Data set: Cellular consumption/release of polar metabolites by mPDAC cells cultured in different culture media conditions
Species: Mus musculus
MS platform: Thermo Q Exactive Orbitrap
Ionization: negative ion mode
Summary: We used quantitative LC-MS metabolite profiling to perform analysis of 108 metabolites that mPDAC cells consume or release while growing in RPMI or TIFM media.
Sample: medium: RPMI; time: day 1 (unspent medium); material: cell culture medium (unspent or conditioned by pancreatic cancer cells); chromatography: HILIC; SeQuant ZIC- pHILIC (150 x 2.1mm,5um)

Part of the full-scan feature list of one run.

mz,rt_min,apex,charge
211.733,10.40,2.8e4,-
165.602,10.40,2.8e4,-
351.026,10.40,2.7e4,-
98.823,10.40,2.7e4,-
506.350,10.40,2.6e4,-
115.943,10.40,2.6e4,-
119.946,10.40,2.5e4,-
109.795,10.40,2.5e4,-
86.021,10.40,2.4e4,-
829.242,10.40,2.4e4,-
98.789,10.40,2.4e4,-
179.924,10.40,2.3e4,-
73.602,10.40,2.3e4,-
74.843,10.40,2.2e4,-
103.016,10.40,2.1e4,-
135.057,10.40,1.9e4,-
85.208,10.40,1.9e4,-
106.070,10.42,1.7e5,-
102.057,10.42,1.3e5,-
147.044,10.42,8.8e4,-
159.554,10.42,8.6e4,-
342.082,10.42,8.4e4,-
369.081,10.42,5.6e4,-
279.083,10.42,4.2e4,-
196.054,10.42,3.9e4,-
324.113,10.42,3.5e4,-
287.176,10.42,3.2e4,-
395.752,10.42,3.1e4,-
411.495,10.42,2.8e4,-
436.948,10.42,2.7e4,-
312.353,10.42,2.5e4,-
71.795,10.42,2.5e4,-
85.251,10.42,2.4e4,-
89.206,10.42,2.3e4,-
154.089,10.42,2.3e4,-
156.344,10.42,2.2e4,-
81.553,10.42,2.1e4,-
320.100,10.44,1.9e5,-
151.072,10.44,1.8e5,-
193.066,10.44,1.6e5,-
267.013,10.44,9.4e4,-
151.037,10.44,6.9e4,-
521.151,10.44,6.2e4,-
213.039,10.44,4.9e4,-
250.989,10.44,4.3e4,-
242.963,10.44,4.1e4,-
171.067,10.44,3.8e4,-
74.214,10.44,3.8e4,-
206.210,10.44,3.7e4,-
159.496,10.44,3.5e4,-
255.038,10.44,3.2e4,-
256.742,10.44,2.9e4,-
98.808,10.44,2.9e4,-
192.244,10.44,2.8e4,-
85.174,10.44,2.6e4,-
90.031,10.44,2.4e4,-
85.218,10.44,2.3e4,-
88.799,10.44,2.1e4,-
121.235,10.44,2.0e4,-
87.592,10.44,2.0e4,-
74.229,10.44,2.0e4,-
151.045,10.46,2.0e5,-
165.051,10.46,1.8e5,-
347.099,10.46,1.6e5,-
74.025,10.46,1.4e5,-
193.046,10.46,1.3e5,-
149.057,10.46,1.1e5,-
151.050,10.46,9.1e4,-
168.029,10.46,8.3e4,-
332.181,10.46,5.8e4,-
151.091,10.46,5.5e4,-
753.655,10.46,3.3e4,-
516.134,10.46,3.2e4,-
184.969,10.46,2.9e4,-
174.042,10.46,2.8e4,-
250.853,10.46,2.8e4,-
81.046,10.46,2.3e4,-
115.964,10.46,2.2e4,-
102.876,10.46,2.1e4,-
74.210,10.46,2.0e4,-
269.129,10.48,1.5e5,-
256.022,10.48,9.1e4,-
154.052,10.48,8.3e4,-
638.196,10.48,6.2e4,-
186.042,10.48,5.6e4,-
255.068,10.48,5.3e4,-
122.026,10.48,4.1e4,-
146.083,10.48,3.7e4,-
185.966,10.48,2.7e4,-
232.614,10.48,2.4e4,-
77.970,10.48,2.3e4,-
97.989,10.48,2.2e4,-
151.046,10.50,1.9e5,-
121.033,10.50,9.9e4,-
114.057,10.50,6.1e4,-
334.000,10.50,4.8e4,-
340.994,10.50,2.6e4,-
189.042,10.50,2.4e4,-
288.116,10.52,7.9e4,-
144.031,10.52,6.0e4,-
